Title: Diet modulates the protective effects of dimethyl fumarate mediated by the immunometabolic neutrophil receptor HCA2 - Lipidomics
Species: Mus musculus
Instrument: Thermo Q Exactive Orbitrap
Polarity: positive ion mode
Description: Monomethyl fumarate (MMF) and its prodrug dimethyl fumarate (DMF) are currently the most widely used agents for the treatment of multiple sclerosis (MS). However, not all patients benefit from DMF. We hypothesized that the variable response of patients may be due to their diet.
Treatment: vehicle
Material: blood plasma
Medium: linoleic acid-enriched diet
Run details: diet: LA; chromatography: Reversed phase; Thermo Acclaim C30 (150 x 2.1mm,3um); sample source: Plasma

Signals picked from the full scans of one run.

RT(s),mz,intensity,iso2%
1053,826.709,1.3e6,-
1053,961.518,1.2e6,-
1053,808.699,1.1e6,-
1053,896.709,1.0e6,-
1053,743.618,8.4e5,-
1055,684.551,1.3e7,13
1055,1372.118,7.0e6,56
1055,1424.132,5.2e6,43
1055,684.692,3.7e6,-
1055,1357.321,2.5e6,-
1055,684.709,2.3e6,-
1055,1492.121,1.8e6,-
1055,858.692,1.7e6,-
1055,339.032,1.5e6,-
1055,774.543,1.4e6,-
1055,339.283,1.2e6,-
1055,698.625,1.1e6,-
1055,755.650,8.7e5,-
1055,337.793,8.4e5,-
1055,338.044,7.8e5,-
1057,757.554,6.8e6,-
1057,725.638,5.4e6,29
1057,467.443,3.5e6,-
1057,634.646,2.3e6,-
1057,856.715,2.1e6,-
1057,962.753,1.7e6,-
1057,467.364,1.7e6,-
1057,1414.104,1.5e6,-
1057,747.524,1.2e6,-
1057,789.620,1.1e6,-
1057,656.581,1.0e6,-
1057,907.543,7.5e5,-
1057,301.749,7.5e5,-
1057,257.209,6.3e5,-
1060,994.328,5.4e6,-
1060,996.326,5.1e6,-
1060,693.603,1.8e6,-
1060,893.527,1.7e6,-
1060,988.769,1.3e6,-
1060,825.541,1.3e6,-
1060,663.452,9.9e5,-
1060,843.700,7.9e5,-
1060,1029.500,6.5e5,-
1060,740.667,6.2e5,-
1060,780.669,4.8e5,-
1062,731.556,5.1e6,17
1062,628.372,4.8e6,-
1062,465.393,4.5e6,-
1062,1398.133,2.0e6,-
1062,788.650,1.5e6,-
1062,783.571,1.3e6,-
1062,827.716,7.4e5,-
1062,282.278,3.5e5,-
1065,1403.223,3.2e6,49
1065,1339.204,3.2e6,-
1065,1272.125,2.0e6,39
1065,1327.205,1.8e6,-
1065,1298.140,1.6e6,-
1065,608.632,1.3e6,-
1065,1341.213,1.2e6,-
1065,831.665,7.7e5,-
1065,631.562,6.7e5,-
1065,658.647,4.4e5,-
1065,961.784,4.3e5,-
1065,774.636,3.8e5,-
1065,647.632,3.8e5,-
1065,869.718,2.8e5,-
1065,591.571,2.6e5,-
1067,638.643,5.4e6,-
1067,549.487,3.1e6,-
1067,605.547,2.2e6,-
1067,660.625,2.0e6,-
1067,620.633,1.7e6,-
1067,1429.238,1.4e6,-
1067,565.553,6.9e5,-
1067,1130.314,6.7e5,-
1067,600.591,4.6e5,-
1067,800.560,3.1e5,-
1070,757.573,9.4e6,21
1070,764.674,4.8e6,16
1070,523.471,3.6e6,-
1070,719.618,1.5e6,-
1070,778.664,1.5e6,-
1070,1324.157,1.5e6,29
1070,777.671,1.4e6,-
1070,809.586,1.4e6,-
1070,1013.548,6.0e5,-
1070,1477.185,5.5e5,-
1070,808.585,4.4e5,-
1070,897.712,4.4e5,-
1070,569.456,4.3e5,-
1070,946.566,3.8e5,-
1070,836.733,3.3e5,-
1070,804.683,3.3e5,-
1070,799.560,3.0e5,-
1070,583.564,3.0e5,-
1070,1081.538,3.0e5,-
1070,817.709,2.6e5,-
1072,786.659,7.8e6,-
1072,791.615,4.6e6,16
1072,830.698,3.4e6,21
1072,547.471,2.9e6,-
1072,491.409,1.7e6,-
1072,813.685,1.5e6,-
1072,1510.226,7.6e5,-
1072,782.569,5.5e5,-
1072,801.687,2.3e5,-
1074,682.671,9.4e5,-
1074,1486.226,4.7e5,-
1074,807.590,4.3e5,-
1074,437.362,3.9e5,-
1074,1255.184,2.7e5,-
1076,1391.238,1.0e7,48
1076,1339.206,2.9e6,-
1076,1365.223,2.3e6,41
1076,704.652,6.5e5,-
1076,1422.194,5.4e5,-
1076,884.709,3.9e5,-
1076,852.681,3.4e5,-
1076,944.578,3.0e5,-
1076,1300.282,2.8e5,-
1076,1014.809,2.6e5,-
1076,876.591,2.5e5,-
1079,1322.265,4.9e6,41
1079,614.624,3.5e6,11
1079,1353.222,9.0e5,39
1079,688.601,8.0e5,-
1079,880.715,5.5e5,37
1079,602.623,5.4e5,-
1079,709.695,3.8e5,-
1079,740.614,3.7e5,-
1079,264.268,3.6e5,-
1079,575.503,3.6e5,-
1079,1006.784,3.0e5,-
1079,708.697,3.0e5,-
1081,1417.254,9.1e5,59
1081,735.569,3.0e5,-
1083,862.712,4.7e5,-
1083,546.460,2.8e5,-
1085,699.598,7.4e5,-
1085,888.709,5.1e5,20
1085,893.664,4.6e5,-
1085,978.791,3.1e5,30
1086,843.733,8.7e5,17
1086,721.580,6.6e5,-
1086,837.656,4.3e5,-
1086,745.635,3.2e5,-
1088,711.569,1.7e6,13
1088,846.695,1.5e6,16
1088,1423.201,2.9e5,-
1088,1392.166,2.9e5,61
1090,872.711,4.5e6,18
1090,481.425,3.9e6,5
1090,507.441,1.5e6,-
1090,1384.183,1.3e6,46
1090,719.560,1.3e6,-
1090,1410.197,7.1e5,49
1090,1498.228,6.5e5,51
1090,1448.214,5.3e5,51
1090,453.394,4.0e5,-
1090,517.426,2.9e5,-
1092,729.601,6.1e6,13
1092,724.646,5.7e6,17
1092,1068.351,3.0e6,103
1092,833.607,1.7e6,27
1092,795.650,5.7e5,-
1092,745.576,4.8e5,-
1092,894.695,4.0e5,-
1092,854.699,3.6e5,-
1092,595.473,3.3e5,-
1092,567.441,2.8e5,-
1092,661.556,2.6e5,-
1092,1524.244,2.3e5,-
1094,838.693,1.6e6,-
1094,843.648,1.5e6,18
1094,1014.788,5.0e5,-
1094,1036.769,3.2e5,-
1094,863.674,2.4e5,-
1096,1203.338,7.2e5,72
1096,1202.337,5.5e5,-
1096,784.703,4.1e5,-
1096,922.724,3.3e5,-
1096,810.719,3.2e5,-
1096,789.654,3.1e5,-
1098,767.617,1.1e7,15
1098,762.662,9.9e6,-
1098,783.593,9.9e5,-
1098,545.457,7.4e5,-
1098,1419.271,3.6e5,-
1098,644.632,2.6e5,-
1100,674.643,5.3e6,10
1100,652.661,5.0e6,11
1100,634.650,9.4e5,-
1100,846.731,6.4e5,-
1100,622.650,5.9e5,-
1100,770.700,3.6e5,-
1102,750.662,7.6e5,-
1102,755.617,7.1e5,18
1102,1469.265,7.0e5,55
1102,633.522,6.3e5,-
1102,1562.240,6.1e5,67
1102,782.688,4.9e5,-
1102,787.643,3.6e5,-
1102,535.378,2.8e5,-
1102,577.425,2.5e5,-
1102,1429.147,2.4e5,-
1104,864.708,3.9e6,18
1104,833.584,3.1e6,24
1104,869.663,3.0e6,18
1104,1612.233,2.1e6,74
1104,840.686,1.9e6,25
1104,854.676,1.5e6,16
1104,853.682,8.0e5,-
1104,777.619,7.1e5,15
1104,713.551,7.0e5,-
1104,645.488,4.2e5,-
1104,885.637,4.1e5,-
1104,603.441,3.7e5,-
1104,671.504,3.7e5,-
1104,659.504,3.5e5,-
1104,763.606,3.5e5,-
1104,696.687,3.3e5,-
1104,796.710,2.6e5,-
1104,699.535,2.4e5,-
1106,942.811,3.5e5,-
1106,718.669,3.1e5,-
1108,687.569,1.3e6,-
1108,967.822,1.1e6,-
1108,992.800,3.0e5,-
1108,1481.266,2.7e5,63
1110,686.643,4.0e6,11
1110,646.650,2.2e6,-
1110,664.661,9.9e5,15
1110,1012.771,4.9e5,-
1110,1588.256,4.3e5,64
1110,1034.754,3.7e5,-
1110,650.645,3.0e5,-
1110,648.656,2.5e5,-
1112,793.632,1.3e7,-
1112,809.607,1.4e6,-
1112,871.735,3.1e5,-
1114,820.650,1.3e6,-
1115,859.696,3.3e6,-
1115,1514.258,1.6e6,-
1115,647.653,1.1e6,-
1118,733.574,9.9e6,17
1118,854.742,7.2e6,-
1118,1428.184,3.3e6,52
1118,739.574,2.0e6,-
1118,783.685,6.4e5,-
1118,285.241,5.6e5,-
1120,721.632,8.2e6,-
1120,785.586,6.1e6,-
1120,753.670,5.3e6,21
1120,1506.213,4.8e6,-
1120,739.607,3.9e6,-
1120,739.732,3.8e6,-
1120,1454.195,3.3e6,71
1120,779.688,3.2e6,29
1120,1480.202,3.1e6,52
1120,768.698,1.8e6,-
1120,1144.366,1.7e6,-
1120,947.578,1.4e6,-
1120,853.575,1.2e6,-
1120,265.571,8.8e5,-
1120,359.802,8.1e5,-
1120,353.048,7.5e5,-
1123,759.588,8.3e6,23
1123,811.600,3.4e6,-
1123,802.575,9.4e5,-
1124,524.476,7.8e6,-
1124,465.393,4.2e6,-
1124,921.561,1.4e6,-
1127,1485.301,6.0e6,69
1127,411.346,2.4e6,-
1127,577.518,2.0e6,-
1127,747.651,1.9e6,-
1127,838.749,7.0e5,-
1130,814.691,1.1e7,-
1130,636.665,2.2e6,-
1130,837.618,1.4e6,-
1130,1567.290,8.8e5,-
1130,603.533,7.6e5,-
1130,1537.333,5.4e5,-
1130,666.674,5.0e5,-
1130,810.600,4.8e5,-
1131,785.605,6.4e6,25
1131,819.646,4.1e6,-
1131,1542.288,3.5e6,57
1131,575.503,2.7e6,-
1131,573.487,1.8e6,-
1131,491.409,1.7e6,-
1131,551.503,1.4e6,-
1131,806.695,1.4e6,-
1131,601.519,1.2e6,-
1131,805.703,1.1e6,-
1131,1354.204,9.3e5,-
1131,1380.225,9.0e5,-
1131,1328.191,8.6e5,-
1131,593.586,7.1e5,-
1131,619.600,4.8e5,-
1131,835.621,4.4e5,-
1131,1593.312,3.1e5,-
1131,1157.891,2.7e5,-
1131,1042.587,2.5e5,-
1133,633.579,2.2e6,-
1133,811.623,1.3e6,-
1133,659.594,1.0e6,-
1133,628.622,5.0e5,-
1133,709.554,2.6e5,-
1133,1042.843,2.5e5,-
1135,1478.259,7.5e5,43
1135,685.552,5.5e5,-
1135,860.736,5.0e5,-
1135,1331.152,4.1e5,-
1135,1426.228,3.9e5,53
1135,1452.245,3.5e5,-
1135,552.489,3.2e5,-
1135,1271.097,2.6e5,-
1137,1568.302,1.0e6,44
1137,1382.175,7.9e5,60
1137,269.226,5.6e5,-
1137,886.752,5.1e5,-
1137,782.570,3.7e5,-
1137,1357.165,3.5e5,-
1137,1156.887,2.6e5,-
1137,1356.162,2.5e5,-
1138,711.569,3.2e6,-
1138,635.538,1.1e6,-
1138,700.658,9.2e5,-
1138,660.667,7.0e5,-
1138,599.503,6.7e5,-
1138,916.740,5.9e5,-
1138,545.457,5.8e5,-
1138,773.667,5.2e5,-
1138,1458.211,5.0e5,-
1138,802.695,4.7e5,-
1138,1408.189,3.5e5,68
1138,807.647,3.5e5,-
1138,921.695,3.4e5,-
1138,832.712,3.3e5,-
1138,942.758,3.1e5,-
1138,1460.220,2.9e5,-
1138,678.676,2.9e5,-
1141,1018.822,3.8e5,-
1144,1216.388,1.1e6,-
1144,1351.374,8.9e5,79
1144,1350.374,6.4e5,-
1144,1106.873,4.4e5,27
1144,661.556,3.7e5,-
1145,871.679,1.0e7,-
1145,481.425,2.0e6,-
1145,747.591,1.1e6,18
1145,887.653,1.1e6,26
1145,858.731,9.7e5,-
1145,865.688,5.3e5,-
1145,517.426,3.0e5,-
1145,799.601,2.7e5,-
1148,752.677,1.2e7,16
1148,757.632,9.3e6,15
1148,509.457,4.2e6,7
1148,535.472,1.8e6,-
1148,861.637,1.7e6,23
1148,1440.244,1.0e6,44
1148,689.586,1.0e6,12
1148,507.441,8.5e5,-
1148,1467.263,8.4e5,-
1148,773.607,6.9e5,18
1148,1580.307,6.8e5,69
1148,1504.275,6.5e5,58
1148,1554.289,6.0e5,101
1148,1530.291,5.5e5,60
1148,675.591,5.3e5,-
1148,838.750,4.6e5,-
1148,453.394,4.0e5,-
1148,882.728,3.7e5,-
1148,812.733,3.2e5,-
1148,623.504,3.2e5,-
1148,1606.322,3.0e5,59
1148,1618.320,3.0e5,-
1148,1644.335,2.8e5,-
1148,567.441,2.6e5,-
1148,917.720,2.5e5,-
1148,908.745,2.5e5,-
1148,1670.348,2.4e5,-
1148,1398.211,2.3e5,-
1151,735.570,1.1e6,-
1151,730.614,4.7e5,-
1151,758.738,4.0e5,-
1151,968.770,3.3e5,29
1151,799.735,3.2e5,-
1151,546.460,2.6e5,-
1153,836.735,5.8e5,-
1153,874.727,5.5e5,21
1153,824.746,4.2e5,-
1153,891.704,3.4e5,-
1153,1595.323,3.0e5,-
1153,815.675,2.9e5,-
1153,973.728,2.6e5,-
1153,784.755,2.5e5,-
